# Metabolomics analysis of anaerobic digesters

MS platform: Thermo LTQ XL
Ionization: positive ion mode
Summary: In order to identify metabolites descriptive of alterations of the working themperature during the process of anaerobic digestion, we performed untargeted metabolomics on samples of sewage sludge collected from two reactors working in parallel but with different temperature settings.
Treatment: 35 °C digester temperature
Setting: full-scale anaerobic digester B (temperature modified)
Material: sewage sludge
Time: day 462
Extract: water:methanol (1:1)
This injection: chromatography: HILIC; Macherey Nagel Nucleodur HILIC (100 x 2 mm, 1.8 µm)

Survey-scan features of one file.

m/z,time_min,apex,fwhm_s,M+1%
153.090,15.00,1.2e4,36,-
217.049,15.02,7.6e4,75,-
98.975,15.02,6.5e4,5,-
237.979,15.02,3.6e4,56,-
279.159,15.02,2.2e4,70,-
243.287,15.02,1.7e4,11,-
256.945,15.02,1.7e4,30,-
191.022,15.02,1.7e4,10,-
162.989,15.02,1.6e4,36,-
325.073,15.02,1.6e4,64,-
221.022,15.02,1.4e4,38,-
200.036,15.02,1.2e4,5,-
411.322,15.02,9.9e3,22,-
124.086,15.02,8.0e3,12,-
158.012,15.03,3.9e5,14,4
104.992,15.05,2.3e4,31,-
166.113,15.05,1.5e4,10,-
147.112,15.06,3.1e4,21,-
256.952,15.08,1.8e4,23,-
164.140,15.08,1.4e4,24,-
86.517,15.08,1.1e4,12,-
415.956,15.08,9.2e3,8,-
256.973,15.09,1.2e5,173,-
146.095,15.09,1.6e4,6,-
104.107,15.09,1.6e4,18,-
218.974,15.09,1.2e4,26,-
165.109,15.11,2.7e5,8,6
166.107,15.11,1.4e5,6,-
200.018,15.11,4.6e4,7,-
158.986,15.11,3.1e4,27,-
365.970,15.11,1.3e4,7,-
260.957,15.11,1.1e4,8,-
370.295,15.11,9.5e3,7,-
155.154,15.11,8.3e3,11,-
207.488,15.11,8.0e3,5,-
59.054,15.11,7.9e3,9,-
164.107,15.12,8.5e4,16,-
200.019,15.12,6.6e4,12,-
200.027,15.12,4.7e4,20,-
261.047,15.12,1.3e4,51,-
64.016,15.12,1.1e4,5,-
200.035,15.12,1.0e4,7,-
218.029,15.12,9.8e3,8,-
157.996,15.15,9.3e3,11,-
339.971,15.15,9.2e3,4,-
217.104,15.15,8.7e3,16,-
170.128,15.17,2.2e4,24,-
256.939,15.18,1.3e4,20,-
306.263,15.18,9.9e3,12,-
256.946,15.20,1.7e4,7,-
151.096,15.20,1.4e4,32,-
90.526,15.21,2.3e4,15,-
197.956,15.23,2.3e4,17,-
150.094,15.23,1.9e4,23,-
139.992,15.23,1.8e4,10,-
590.425,15.23,1.7e4,100,-
146.099,15.23,1.2e4,27,-
96.921,15.23,1.2e4,36,-
232.929,15.23,1.1e4,18,-
82.026,15.23,1.1e4,7,-
72.879,15.23,8.5e3,9,-
200.029,15.24,3.0e4,13,-
112.896,15.24,1.6e4,8,-
164.120,15.24,1.5e4,12,-
243.287,15.24,1.4e4,13,-
177.007,15.24,1.4e4,28,-
168.122,15.24,1.1e4,7,-
370.295,15.26,2.0e4,4,-
139.990,15.26,1.6e4,43,-
200.009,15.26,1.1e4,19,-
200.036,15.26,1.0e4,10,-
194.637,15.26,9.0e3,12,-
164.124,15.26,9.0e3,12,-
414.937,15.26,8.6e3,7,-
158.012,15.27,3.5e5,8,-
255.989,15.27,2.7e4,57,-
455.347,15.27,1.5e4,57,-
155.154,15.28,1.0e4,8,-
201.020,15.28,8.7e3,12,-
114.091,15.30,1.9e4,26,-
158.992,15.30,8.2e3,13,-
199.001,15.30,8.0e3,12,-
200.032,15.33,1.4e4,4,-
355.945,15.33,1.1e4,6,-
167.110,15.33,9.9e3,20,-
140.004,15.33,9.0e3,9,-
98.975,15.34,4.4e4,9,-
158.985,15.34,2.6e4,40,-
288.118,15.34,1.0e4,11,-
158.012,15.36,3.2e5,5,-
77.071,15.36,2.2e4,23,-
223.010,15.36,1.7e4,20,-
218.150,15.36,1.0e4,11,-
512.929,15.37,1.4e4,27,-
274.274,15.37,1.4e4,61,-
252.939,15.37,9.8e3,6,-
158.002,15.40,9.3e3,7,-
168.123,15.40,9.3e3,6,-
98.000,15.40,9.2e3,10,-
287.117,15.43,6.3e4,20,-
356.472,15.43,1.8e4,14,-
139.999,15.43,1.5e4,12,-
255.940,15.43,9.0e3,7,-
114.893,15.43,9.0e3,10,-
96.921,15.45,1.4e4,11,-
157.997,15.46,1.3e4,17,-
358.368,15.46,9.3e3,14,-
303.944,15.46,8.8e3,18,-
200.030,15.48,2.1e4,9,-
463.305,15.48,1.4e4,14,-
259.060,15.48,1.2e4,23,-
150.094,15.48,1.2e4,14,-
233.914,15.48,1.0e4,28,-
193.143,15.49,1.2e4,22,-
524.306,15.49,1.2e4,8,-
200.945,15.49,1.1e4,14,-
158.012,15.51,3.0e5,9,-
98.975,15.51,4.4e4,11,-
81.520,15.51,1.8e4,28,-
277.105,15.51,9.6e3,10,-
322.847,15.51,9.1e3,4,-
411.322,15.51,8.1e3,19,-
164.107,15.52,7.6e4,10,-
200.019,15.52,4.3e4,18,-
200.032,15.52,1.9e4,14,-
320.979,15.52,1.5e4,12,-
235.913,15.52,1.2e4,12,-
146.980,15.54,3.4e4,16,-
208.558,15.54,8.2e3,4,-
452.918,15.54,8.2e3,11,-
112.895,15.55,1.8e4,37,-
139.992,15.55,9.3e3,18,-
232.929,15.55,8.6e3,18,-
192.052,15.57,1.7e4,7,-
123.093,15.57,1.2e4,8,-
219.013,15.57,1.2e4,4,-
200.010,15.57,1.1e4,12,-
568.333,15.57,8.6e3,15,-
158.012,15.58,3.4e5,6,-
98.965,15.58,9.3e3,12,-
98.975,15.60,4.6e4,17,-
317.989,15.60,3.1e4,17,-
256.952,15.60,1.9e4,13,-
104.107,15.60,1.6e4,30,-
200.034,15.60,1.5e4,18,-
222.026,15.60,1.4e4,20,-
158.989,15.60,1.2e4,5,-
199.941,15.60,1.0e4,13,-
138.938,15.61,2.8e4,19,-
77.071,15.61,2.5e4,19,-
117.113,15.61,1.7e4,20,-
274.274,15.61,1.3e4,16,-
258.971,15.61,1.1e4,20,-
325.073,15.62,1.3e4,9,-
217.105,15.65,7.9e3,26,-
239.106,15.67,8.5e3,4,-
165.109,15.68,1.9e5,16,-
105.042,15.70,1.2e4,7,-
194.636,15.70,1.2e4,28,-
496.956,15.70,1.1e4,36,-
420.280,15.70,9.8e3,6,-
59.073,15.70,9.1e3,15,-
114.893,15.70,8.8e3,8,-
120.966,15.71,8.0e4,47,-
287.116,15.71,6.5e4,8,-
146.094,15.71,2.7e4,5,-
151.096,15.71,1.4e4,12,-
306.264,15.71,1.1e4,9,-
200.018,15.73,5.0e4,8,21
200.028,15.73,4.1e4,18,-
118.086,15.73,3.6e4,56,-
178.125,15.73,2.8e4,54,-
507.328,15.73,2.1e4,73,-
163.132,15.73,1.1e4,12,-
64.016,15.73,9.6e3,7,-
158.986,15.74,2.2e4,20,-
114.091,15.74,1.5e4,6,-
479.276,15.76,3.8e4,55,32
611.355,15.76,1.8e4,16,-
282.013,15.76,9.9e3,4,-
204.141,15.77,1.2e4,39,-
98.000,15.77,8.5e3,37,-
222.005,15.79,4.6e4,53,-
158.000,15.79,1.1e4,43,-
150.094,15.79,1.1e4,16,-
199.180,15.79,9.6e3,7,-
218.974,15.79,9.2e3,12,-
130.159,15.80,7.6e4,176,-
294.929,15.80,5.2e4,130,-
117.113,15.80,2.7e4,12,-
200.015,15.80,1.9e4,15,-
105.042,15.80,1.8e4,12,-
199.001,15.80,1.3e4,20,-
185.021,15.80,1.1e4,14,-
165.965,15.80,1.1e4,6,-
72.879,15.80,1.0e4,78,-
166.115,15.80,9.7e3,5,-
273.167,15.80,9.5e3,26,-
101.071,15.83,5.2e4,111,-
104.992,15.85,2.2e4,14,-
